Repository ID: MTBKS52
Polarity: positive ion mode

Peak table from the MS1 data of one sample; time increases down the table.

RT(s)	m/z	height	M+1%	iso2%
991	738.613	1.6e1	-	-
991	505.410	1.2e1	-	-
991	754.658	1.1e1	-	-
992	664.601	5.0e1	-	-
992	609.551	3.9e1	-	-
992	422.337	2.0e1	-	-
992	814.458	1.5e1	-	-
992	699.592	1.5e1	-	-
992	575.367	1.1e1	-	-
992	619.543	5.2e1	-	-
992	550.490	4.7e1	-	-
992	662.602	4.5e1	-	-
992	581.537	3.7e1	-	-
992	672.572	3.6e1	-	-
992	617.511	3.5e1	-	-
992	383.250	1.5e1	-	-
992	257.126	1.4e1	-	-
993	596.558	5.6e1	-	-
993	616.528	5.0e1	-	-
993	642.528	3.5e1	-	-
993	730.641	3.2e1	-	-
993	638.599	5.0e1	-	-
993	661.597	3.1e1	-	-
993	522.459	3.0e1	-	-
993	575.488	2.9e1	-	-
993	657.547	2.4e1	-	-
993	362.913	1.9e1	-	-
993	197.972	1.5e1	-	-
994	671.563	2.4e1	-	-
994	102.096	2.2e1	-	-
994	401.910	1.6e1	-	-
994	717.656	1.5e1	-	-
994	555.396	1.3e1	-	-
994	540.508	4.3e1	-	-
994	571.449	2.1e1	-	-
994	597.465	1.9e1	-	-
994	784.702	1.3e1	-	-
995	611.580	2.3e1	-	-
995	745.558	1.6e1	-	-
995	582.540	5.7e1	-	-
995	676.603	5.4e1	47	-
995	630.543	5.2e1	-	-
995	563.478	3.1e1	-	-
995	601.497	2.7e1	-	-
995	102.132	2.4e1	-	-
995	712.627	1.8e1	-	-
995	136.023	1.3e1	-	-
995	140.997	1.3e1	-	-
996	602.514	4.8e1	-	-
996	215.122	3.0e1	-	-
996	534.454	2.6e1	-	-
996	496.442	2.4e1	-	-
996	709.619	2.1e1	-	-
996	471.301	2.1e1	-	-
996	541.510	2.1e1	-	-
996	633.555	4.0e1	-	-
996	551.486	3.2e1	-	-
996	556.530	3.1e1	-	-
996	698.588	2.6e1	-	-
997	548.472	4.7e1	-	-
997	520.451	2.1e1	-	-
998	618.534	5.6e1	-	-
998	656.541	3.5e1	-	-
998	655.552	2.4e1	-	-
998	139.989	1.8e1	-	-
998	724.577	1.8e1	-	-
998	338.328	1.7e1	-	-
998	430.887	2.8e1	-	-
998	443.301	2.8e1	-	-
998	559.448	2.0e1	-	-
998	397.271	1.4e1	-	-
999	644.542	4.3e1	-	-
999	570.557	2.7e1	-	-
999	714.625	2.4e1	-	-
999	691.633	2.4e1	-	-
999	566.866	1.0e1	-	-
999	538.494	5.1e1	-	-
999	144.984	5.0e1	-	-
999	546.458	2.9e1	-	-
999	612.606	2.8e1	-	-
999	704.649	2.8e1	-	-
999	611.468	1.7e1	-	-
999	514.502	1.3e1	-	-
1000	652.592	4.6e1	-	-
1000	273.153	4.0e1	-	-
1000	732.661	3.2e1	-	-
1000	526.493	3.1e1	-	-
1000	702.621	2.9e1	-	-
1000	720.694	1.8e1	-	-
1000	610.565	4.8e1	-	-
1000	656.553	3.5e1	-	-
1000	635.580	3.5e1	-	-
1000	663.611	3.4e1	-	-
1000	587.481	2.8e1	-	-
1000	498.475	2.2e1	-	-
1000	528.504	1.4e1	-	-
1001	700.612	3.2e1	-	-
1001	628.525	3.2e1	-	-
1001	734.679	3.0e1	-	-
1001	560.475	2.6e1	-	-
1001	573.455	2.6e1	-	-
1001	304.962	2.4e1	-	-
1001	733.621	1.8e1	-	-
1001	301.131	1.6e1	-	-
1001	616.531	4.4e1	-	-
1001	512.481	2.4e1	-	-
1001	542.508	2.2e1	-	-
1001	365.864	1.2e1	-	-
1002	167.034	3.8e1	-	-
1002	273.159	3.5e1	-	-
1002	534.462	3.3e1	-	-
1002	662.602	5.2e1	-	-
1002	550.487	5.0e1	-	-
1002	609.564	5.0e1	-	-
1002	684.581	3.2e1	-	-
1002	615.504	3.0e1	-	-
1002	146.984	2.8e1	-	-
1002	429.216	2.4e1	-	-
1002	532.449	2.0e1	-	-
1002	748.676	1.9e1	-	-
1003	129.990	4.7e1	-	-
1003	686.591	4.1e1	-	-
1003	441.290	3.6e1	-	-
1003	553.503	3.1e1	-	-
1003	577.505	2.8e1	-	-
1003	112.090	1.6e1	-	-
1003	576.512	4.7e1	-	-
1003	229.135	3.2e1	-	-
1003	616.081	1.9e1	-	-
1004	582.547	5.6e1	-	-
1004	590.518	5.5e1	-	-
1004	688.606	4.7e1	-	-
1004	579.522	4.7e1	-	-
1004	673.573	3.4e1	-	-
1004	102.098	2.2e1	-	-
1004	102.136	2.2e1	-	-
1004	518.419	1.3e1	-	-
1004	674.607	4.5e1	-	-
1004	526.485	3.8e1	-	-
1004	624.147	3.8e1	-	-
1004	690.620	3.7e1	-	-
1004	661.579	3.4e1	-	-
1004	639.614	2.2e1	-	-
1004	532.433	2.0e1	-	-
1004	124.095	9.1e0	-	-
1005	624.160	4.5e1	-	-
1005	638.162	3.2e1	-	-
1005	471.300	2.3e1	-	-
1005	649.589	3.7e1	-	-
1005	601.502	3.0e1	-	-
1005	721.689	1.5e1	-	-
1006	612.134	4.9e1	50	-
1006	581.535	4.4e1	-	-
1006	623.579	4.3e1	-	-
1006	589.498	3.2e1	-	-
1006	182.190	2.6e1	-	-
1006	572.471	2.5e1	-	-
1006	587.484	2.0e1	-	-
1006	519.429	1.5e1	-	-
1006	658.559	4.5e1	-	-
1006	597.557	4.0e1	-	-
1006	441.277	3.7e1	-	-
1006	520.443	2.5e1	-	-
1006	640.524	2.5e1	-	-
1006	677.609	2.4e1	-	-
1006	537.878	1.8e1	-	-
1006	518.430	1.4e1	-	-
1007	568.535	5.5e1	43	-
1007	576.498	5.1e1	-	-
1007	436.327	4.2e1	-	-
1007	229.134	3.0e1	-	-
1007	401.917	2.1e1	-	-
1007	186.142	2.0e1	-	-
1007	102.090	1.8e1	-	-
1007	605.839	1.6e1	-	-
1007	628.518	3.7e1	-	-
1007	563.481	2.8e1	-	-
1007	558.455	2.1e1	-	-
1007	524.370	7.9e0	-	-
1008	678.614	4.8e1	-	-
1008	616.523	4.1e1	-	-
1008	642.532	3.9e1	-	-
1008	546.453	2.8e1	-	-
1008	626.583	2.6e1	-	-
1008	740.635	2.3e1	-	-
1008	469.892	2.2e1	-	-
1008	573.474	2.1e1	-	-
1008	738.638	1.8e1	-	-
1008	197.970	1.3e1	-	-
1008	674.600	5.3e1	-	-
1008	469.903	2.5e1	-	-
1009	595.549	5.7e1	-	-
1009	567.519	3.9e1	-	-
1009	704.638	3.5e1	-	-
1009	661.570	3.3e1	-	-
1009	575.490	2.9e1	-	-
1009	720.656	2.7e1	-	-
1009	496.434	2.7e1	-	-
1009	549.459	2.3e1	-	-
1009	494.433	2.0e1	-	-
1009	326.870	1.6e1	-	-
1009	672.577	5.0e1	-	-
1009	643.538	3.6e1	-	-
1009	600.494	3.1e1	-	-
1009	599.485	2.5e1	-	-
1009	362.907	2.3e1	-	-
1009	217.102	2.3e1	-	-
1009	482.428	1.7e1	-	-
1009	545.313	1.0e1	-	-
1010	609.563	4.8e1	-	-
1010	565.504	3.7e1	-	-
1010	637.590	3.5e1	-	-
1010	146.981	3.2e1	-	-
1010	670.583	2.7e1	-	-
1010	500.488	1.5e1	-	-
1010	645.542	4.9e1	-	-
1010	649.591	4.7e1	-	-
1010	627.501	2.7e1	-	-
1010	519.429	1.7e1	-	-
1011	590.507	5.4e1	-	-
1011	158.967	4.2e1	-	-
1011	563.477	3.4e1	-	-
1011	698.608	3.2e1	-	-
1011	537.475	3.0e1	-	-
1011	173.079	1.3e1	-	-
1011	595.544	4.7e1	-	-
1011	570.553	3.5e1	-	-
1011	546.450	2.4e1	-	-
1011	197.967	1.3e1	-	-
1012	574.479	3.8e1	-	-
1012	215.120	3.1e1	-	-
1012	748.660	2.1e1	-	-
1012	548.471	4.2e1	-	-
1012	391.260	3.8e1	-	-
1012	621.381	3.0e1	-	-
1012	229.136	2.9e1	-	-
1012	338.331	1.6e1	-	-
1012	186.147	1.5e1	-	-
1013	696.595	4.4e1	-	-
1013	645.558	4.3e1	-	-
1013	441.270	4.1e1	-	-
1013	553.511	3.0e1	-	-
1013	362.918	2.5e1	-	-
1013	722.679	1.9e1	-	-
1013	136.028	1.1e1	-	-
1013	619.547	4.1e1	-	-
1013	652.610	3.9e1	-	-
1013	540.501	3.9e1	-	-
1013	589.488	3.7e1	-	-
1013	522.457	3.1e1	-	-
1013	534.456	3.1e1	-	-
1014	658.573	4.6e1	-	-
1014	414.250	4.6e1	-	-
1014	129.988	3.7e1	-	-
1014	657.541	3.5e1	-	-
1014	560.472	3.4e1	-	-
1014	572.459	3.3e1	-	-
1014	615.511	3.1e1	-	-
1014	575.477	3.1e1	-	-
1014	469.890	2.6e1	-	-
1014	625.585	2.2e1	-	-
1014	511.461	1.7e1	-	-
1014	103.964	1.6e1	-	-
1014	559.314	1.1e1	-	-
1014	582.551	5.3e1	-	-
1014	688.611	4.3e1	-	-
1014	656.543	3.7e1	-	-
1014	443.300	3.2e1	-	-
1014	482.422	2.3e1	-	-
1014	543.077	2.3e1	-	-
1014	699.595	2.1e1	-	-
1014	571.436	1.4e1	-	-
1015	537.127	5.4e1	-	-
1015	621.554	5.1e1	-	-
1015	673.571	3.3e1	-	-
1015	617.526	3.2e1	-	-
1015	549.472	3.2e1	-	-
1015	541.084	5.2e1	-	-
1015	579.510	4.3e1	-	-
1015	700.607	3.8e1	-	-
1015	539.487	3.5e1	-	-
1015	508.435	2.8e1	-	-
1015	689.593	2.4e1	-	-
1015	480.412	1.8e1	-	-
1016	554.518	4.9e1	-	-
1016	551.480	3.2e1	-	-
1016	508.444	3.0e1	47	-
1016	512.480	2.8e1	-	-
1016	304.961	2.5e1	-	-
1016	666.603	4.6e1	-	-
1016	518.437	3.3e1	-	-
1016	586.488	2.9e1	-	-
1016	537.463	2.9e1	-	-
1016	561.471	2.8e1	-	-
1016	542.516	2.3e1	-	-
1016	776.694	2.1e1	-	-
1017	593.534	4.7e1	-	-
1017	430.887	3.8e1	-	-
1017	497.460	1.1e1	-	-
1017	567.520	4.8e1	-	-
1017	639.533	3.0e1	-	-
1017	720.672	2.7e1	-	-
1017	689.497	2.0e1	-	-
1017	541.509	1.8e1	-	-
1017	559.338	1.7e1	-	-
1017	343.971	1.5e1	-	-
1018	635.557	5.0e1	-	-
1018	605.534	4.8e1	-	-
1018	273.155	3.9e1	-	-
1018	665.615	3.6e1	-	-
1018	551.490	3.5e1	-	-
1018	718.646	3.1e1	-	-
1018	556.526	3.0e1	-	-
1018	569.531	2.4e1	-	-
1018	685.584	2.2e1	-	-
1018	112.093	1.6e1	-	-
1018	383.249	1.3e1	-	-
1019	590.513	5.3e1	-	-
1019	654.558	3.5e1	-	-
1019	186.148	1.5e1	-	-
1019	579.519	4.7e1	-	-
1019	540.502	4.1e1	-	-
1019	548.480	3.7e1	-	-
1019	732.637	3.1e1	-	-
1019	643.521	3.0e1	-	-
1019	362.910	2.6e1	-	-
1019	683.558	2.1e1	-	-
1020	614.498	3.7e1	-	-
1020	600.488	2.6e1	-	-
1020	547.443	2.2e1	-	-
1020	186.143	1.4e1	-	-
1020	653.638	2.6e1	-	-
1020	572.476	2.1e1	-	-
1021	587.487	2.9e1	-	-
1021	671.575	2.8e1	-	-
1021	507.421	2.1e1	-	-
1021	690.623	4.8e1	-	-
1021	524.480	4.4e1	-	-
1021	637.581	4.0e1	-	-
1021	522.452	3.7e1	-	-
1021	700.615	3.4e1	-	-
1021	215.117	1.9e1	-	-
1022	688.608	4.9e1	43	-
1022	562.491	4.5e1	-	-
1022	665.600	4.3e1	-	-
1022	583.545	3.3e1	-	-
1022	573.467	2.8e1	-	-
1022	532.451	2.0e1	-	-
1022	197.973	1.9e1	-	-
1022	640.521	2.7e1	-	-
1022	599.457	2.5e1	-	-
1022	521.432	2.3e1	-	-
1022	821.446	2.2e1	-	-
1023	549.468	3.0e1	-	-
1023	304.294	1.7e1	-	-
1023	678.623	5.4e1	-	-
1023	273.159	4.8e1	-	-
1023	698.594	4.5e1	-	-
1023	699.588	2.7e1	-	-
1023	469.901	2.7e1	-	-
1023	494.448	2.3e1	-	-
1023	392.290	1.7e1	-	-
1024	1027.452	3.6e1	-	-
1024	182.188	2.9e1	-	-
1024	518.427	1.4e1	-	-
1024	593.360	5.2e1	-	-
1024	563.485	4.4e1	-	-
1024	612.475	3.7e1	-	-
1024	893.419	3.6e1	-	-
1024	728.621	2.9e1	-	-
1025	443.304	5.6e1	-	-
1025	672.579	4.8e1	-	-
1025	617.535	3.9e1	-	-
1025	601.499	3.7e1	-	-
1025	628.538	3.7e1	-	-
1025	551.474	3.6e1	-	-
1025	731.666	2.7e1	-	-
1025	766.677	2.5e1	-	-
1025	741.638	1.7e1	-	-
1025	562.480	5.4e1	-	-
1025	651.603	5.1e1	-	-
1025	671.564	3.4e1	-	-
1025	561.475	3.0e1	-	-
1025	569.544	2.8e1	-	-
1025	523.450	2.6e1	-	-
1025	507.431	1.6e1	-	-
1026	623.569	5.6e1	-	-
1026	933.435	5.6e1	-	-
1026	688.618	5.1e1	-	-
1026	686.590	4.6e1	-	-
1026	556.545	2.7e1	-	-
1026	494.441	2.3e1	-	-
1026	738.617	2.3e1	-	-
1026	103.960	1.8e1	-	-
1026	581.528	4.7e1	-	-
1026	553.515	4.3e1	-	-
1026	540.516	3.9e1	-	-
1026	629.529	3.5e1	-	-
1026	572.457	3.3e1	-	-
1026	532.435	3.2e1	-	-
